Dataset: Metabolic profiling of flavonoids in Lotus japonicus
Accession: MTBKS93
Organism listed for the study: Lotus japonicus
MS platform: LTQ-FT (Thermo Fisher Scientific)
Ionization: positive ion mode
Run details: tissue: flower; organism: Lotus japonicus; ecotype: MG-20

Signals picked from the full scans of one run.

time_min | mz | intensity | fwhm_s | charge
5.59 | 434.747 | 4.9e4 | 6 | -
5.59 | 518.709 | 4.6e4 | 6 | -
5.59 | 686.633 | 4.6e4 | 6 | -
5.59 | 768.598 | 4.5e4 | 6 | -
5.59 | 820.570 | 4.5e4 | 6 | -
5.59 | 382.775 | 4.4e4 | 7 | -
5.59 | 484.720 | 4.1e4 | 5 | -
5.59 | 446.764 | 4.1e4 | 4 | -
5.59 | 648.677 | 4.1e4 | 6 | -
5.59 | 738.605 | 3.9e4 | 5 | -
5.59 | 562.716 | 3.8e4 | 6 | -
5.59 | 652.645 | 3.7e4 | 5 | -
5.59 | 396.790 | 3.6e4 | 6 | -
5.59 | 466.737 | 3.3e4 | 8 | -
5.59 | 698.651 | 3.1e4 | 4 | -
5.59 | 822.568 | 2.8e4 | 5 | -
5.59 | 296.815 | 2.7e4 | 7 | -
5.59 | 858.527 | 2.5e4 | 6 | -
5.61 | 596.705 | 3.6e4 | 9 | -
5.61 | 600.673 | 3.1e4 | 6 | -
5.61 | 426.782 | 2.4e4 | 8 | -
5.64 | 584.678 | 4.1e4 | 5 | -
5.64 | 332.792 | 3.7e4 | 4 | -
5.64 | 500.716 | 3.3e4 | 5 | -
5.64 | 586.676 | 3.2e4 | 4 | -
5.64 | 370.748 | 3.0e4 | 5 | -
5.64 | 706.597 | 2.5e4 | 4 | -
5.65 | 292.847 | 6.9e4 | 7 | -
5.65 | 394.983 | 3.6e4 | 6 | -
5.65 | 478.945 | 3.1e4 | 6 | -
5.65 | 562.908 | 2.7e4 | 6 | -
5.67 | 270.791 | 3.8e4 | 5 | -
5.69 | 448.744 | 1.3e5 | 6 | -
5.69 | 532.706 | 1.1e5 | 6 | -
5.69 | 524.675 | 7.2e4 | 5 | -
5.69 | 450.742 | 7.1e4 | 6 | -
5.69 | 366.780 | 7.0e4 | 6 | -
5.69 | 354.753 | 6.8e4 | 5 | -
5.69 | 438.715 | 6.5e4 | 5 | -
5.69 | 440.713 | 6.1e4 | 5 | -
5.69 | 522.677 | 6.1e4 | 5 | -
5.69 | 608.637 | 6.0e4 | 5 | -
5.69 | 692.600 | 5.7e4 | 5 | -
5.69 | 606.640 | 5.5e4 | 5 | -
5.69 | 618.667 | 5.1e4 | 6 | -
5.69 | 289.161 | 5.0e4 | 8 | -
5.69 | 282.816 | 4.4e4 | 4 | -
5.69 | 356.750 | 4.3e4 | 5 | -
5.69 | 690.602 | 4.2e4 | 5 | -
5.69 | 598.608 | 4.1e4 | 4 | -
5.69 | 682.571 | 3.6e4 | 4 | -
5.69 | 514.646 | 3.5e4 | 4 | -
5.69 | 282.818 | 3.4e4 | 5 | -
5.69 | 776.562 | 3.4e4 | 5 | -
5.69 | 526.673 | 3.0e4 | 4 | -
5.69 | 610.635 | 2.9e4 | 4 | -
5.69 | 272.788 | 2.7e4 | 4 | -
5.69 | 694.598 | 2.7e4 | 5 | -
5.69 | 596.611 | 2.5e4 | 4 | -
5.69 | 774.565 | 2.5e4 | 4 | -
5.69 | 536.702 | 2.4e4 | 5 | -
5.70 | 458.773 | 1.2e5 | 7 | -
5.70 | 542.735 | 9.4e4 | 6 | -
5.70 | 534.704 | 7.7e4 | 6 | -
5.70 | 616.669 | 6.7e4 | 6 | -
5.70 | 376.809 | 6.1e4 | 7 | -
5.70 | 460.771 | 4.8e4 | 6 | -
5.70 | 544.733 | 4.4e4 | 6 | -
5.70 | 700.631 | 4.2e4 | 6 | -
5.70 | 702.629 | 4.1e4 | 6 | -
5.70 | 282.817 | 2.9e4 | 6 | -
5.70 | 710.660 | 2.5e4 | 6 | -
5.70 | 620.664 | 2.4e4 | 6 | -
5.72 | 292.935 | 1.1e5 | 4 | -
5.72 | 292.847 | 1.1e5 | 4 | -
5.72 | 620.753 | 3.6e4 | 3 | -
5.72 | 315.952 | 2.9e4 | 4 | -
5.73 | 544.822 | 7.7e4 | 3 | -
5.73 | 265.924 | 4.9e4 | 4 | -
5.76 | 380.982 | 1.1e5 | 4 | -
5.76 | 392.041 | 2.5e4 | 5 | -
5.79 | 354.084 | 1.1e5 | 6 | 1
5.81 | 614.230 | 9.9e4 | 5 | 2
5.81 | 680.258 | 6.8e4 | 5 | 2
5.81 | 548.203 | 5.9e4 | 5 | -
5.81 | 746.286 | 4.4e4 | 5 | 2
5.81 | 812.313 | 2.8e4 | 4 | -
5.81 | 969.409 | 2.4e4 | 4 | -
5.81 | 878.342 | 2.4e4 | 4 | -
5.83 | 595.252 | 1.5e5 | 5 | 2
5.83 | 661.280 | 1.4e5 | 6 | 1
5.83 | 316.128 | 1.1e5 | 4 | -
5.83 | 793.335 | 9.9e4 | 6 | -
5.83 | 727.307 | 8.5e4 | 6 | -
5.83 | 925.391 | 7.1e4 | 5 | 1
5.83 | 529.727 | 7.0e4 | 6 | -
5.83 | 661.782 | 5.1e4 | 6 | -
5.83 | 837.354 | 5.1e4 | 5 | 3
5.83 | 881.372 | 4.9e4 | 4 | 3
5.83 | 925.725 | 4.6e4 | 5 | -
5.83 | 793.670 | 3.7e4 | 4 | -
5.83 | 727.809 | 3.6e4 | 5 | -
5.83 | 859.363 | 3.4e4 | 4 | -
5.83 | 793.837 | 3.1e4 | 5 | -
5.83 | 397.170 | 3.0e4 | 5 | -
5.83 | 926.059 | 2.9e4 | 4 | -
5.83 | 266.112 | 2.8e4 | 6 | -
5.84 | 381.261 | 1.6e5 | 7 | 1
5.84 | 279.130 | 6.2e4 | 3 | -
5.84 | 339.214 | 5.1e4 | 7 | -
5.84 | 367.141 | 4.1e4 | 5 | -
5.84 | 267.120 | 2.4e4 | 6 | -
5.85 | 258.111 | 8.7e4 | 3 | -
5.87 | 294.265 | 3.8e4 | 5 | -
5.88 | 330.144 | 8.6e4 | 6 | -
5.88 | 296.208 | 5.6e4 | 7 | -
5.88 | 543.240 | 4.8e4 | 4 | -
5.88 | 317.087 | 2.3e4 | 6 | -
5.90 | 395.277 | 7.2e4 | 8 | 1
5.92 | 296.067 | 2.9e4 | 7 | -
5.93 | 338.282 | 2.7e4 | 6 | -
5.98 | 326.219 | 4.6e4 | 6 | 1
6.00 | 489.195 | 4.5e4 | 6 | -
6.00 | 476.200 | 3.6e4 | 5 | 1
6.00 | 313.125 | 3.6e4 | 6 | -
6.00 | 360.152 | 2.7e4 | 5 | -
6.01 | 300.130 | 1.1e5 | 4 | 1
6.01 | 280.115 | 5.2e4 | 4 | -
6.01 | 314.146 | 2.8e4 | 3 | -
6.01 | 462.184 | 2.3e4 | 6 | -
6.03 | 295.115 | 2.9e4 | 3 | 1
6.04 | 504.158 | 3.2e4 | 8 | 1
6.06 | 382.282 | 2.6e4 | 7 | -
6.08 | 328.125 | 1.3e5 | 6 | -
6.08 | 295.115 | 6.8e4 | 4 | 1
6.09 | 354.214 | 1.1e5 | 7 | 1
6.09 | 262.129 | 2.7e4 | 3 | -
6.11 | 310.224 | 2.8e4 | 3 | -
6.14 | 324.116 | 7.5e4 | 8 | -
6.16 | 490.169 | 2.9e4 | 5 | -
6.16 | 357.141 | 2.7e4 | 6 | -
6.16 | 549.217 | 2.4e4 | 7 | -
6.17 | 455.119 | 8.1e4 | 7 | 1
6.17 | 310.224 | 6.9e4 | 8 | 1
6.19 | 652.234 | 9.0e4 | 14 | 1
6.19 | 832.300 | 3.0e4 | 11 | 1
6.19 | 434.189 | 2.9e4 | 6 | -
6.19 | 462.184 | 2.6e4 | 16 | -
6.20 | 417.162 | 1.3e5 | 7 | 1
6.20 | 634.223 | 3.6e4 | 7 | -
6.22 | 472.169 | 7.4e4 | 7 | 1
6.22 | 289.093 | 4.5e4 | 5 | -
6.25 | 487.168 | 7.9e4 | 8 | 1
6.25 | 342.141 | 5.4e4 | 16 | -
6.25 | 254.070 | 2.9e4 | 4 | -
6.25 | 525.125 | 2.7e4 | 8 | -
6.27 | 289.093 | 4.4e4 | 5 | -
6.27 | 376.147 | 2.3e4 | 8 | -
6.28 | 294.265 | 1.1e5 | 7 | -
6.28 | 543.135 | 6.3e4 | 10 | 1
6.28 | 522.206 | 5.1e4 | 8 | 1
6.28 | 464.146 | 3.2e4 | 7 | -
6.28 | 885.256 | 2.8e4 | 8 | 1
6.30 | 667.234 | 1.5e5 | 7 | 1
6.30 | 705.190 | 3.0e4 | 9 | -
6.30 | 538.201 | 2.7e4 | 7 | -
6.32 | 685.244 | 1.4e5 | 7 | 1
6.32 | 723.201 | 1.3e5 | 11 | 1
6.32 | 702.271 | 8.8e4 | 10 | -
6.32 | 505.179 | 6.9e4 | 7 | 1
6.32 | 707.226 | 6.9e4 | 11 | 1
6.32 | 343.125 | 3.2e4 | 15 | -
6.32 | 380.109 | 3.2e4 | 11 | 2
6.32 | 357.127 | 3.2e4 | 10 | -
6.33 | 475.180 | 1.0e5 | 15 | -
6.33 | 266.234 | 3.9e4 | 7 | -
6.33 | 383.118 | 2.6e4 | 12 | -
6.35 | 287.163 | 7.3e4 | 9 | -
6.35 | 476.200 | 6.9e4 | 7 | 1
6.35 | 254.070 | 5.5e4 | 8 | -
6.35 | 252.218 | 3.3e4 | 7 | -
6.36 | 382.282 | 5.2e4 | 7 | 1
6.36 | 489.195 | 4.0e4 | 8 | 1
6.36 | 557.137 | 4.0e4 | 7 | -
6.36 | 541.163 | 3.1e4 | 7 | -
6.38 | 394.282 | 1.3e5 | 8 | 1
6.38 | 488.200 | 1.1e5 | 6 | 1
6.38 | 322.137 | 8.4e4 | 6 | -
6.38 | 266.234 | 5.4e4 | 6 | -
6.38 | 353.118 | 5.3e4 | 7 | -
6.38 | 352.235 | 4.6e4 | 7 | 1
6.38 | 275.125 | 3.4e4 | 3 | -
6.38 | 326.146 | 2.5e4 | 8 | -
6.39 | 287.163 | 7.7e4 | 7 | -
6.39 | 367.173 | 5.1e4 | 7 | 1
6.39 | 291.156 | 4.2e4 | 6 | -
6.39 | 310.224 | 2.8e4 | 5 | -
6.39 | 398.154 | 2.5e4 | 6 | -
6.41 | 307.044 | 5.1e4 | 4 | -
6.41 | 271.189 | 4.8e4 | 9 | -
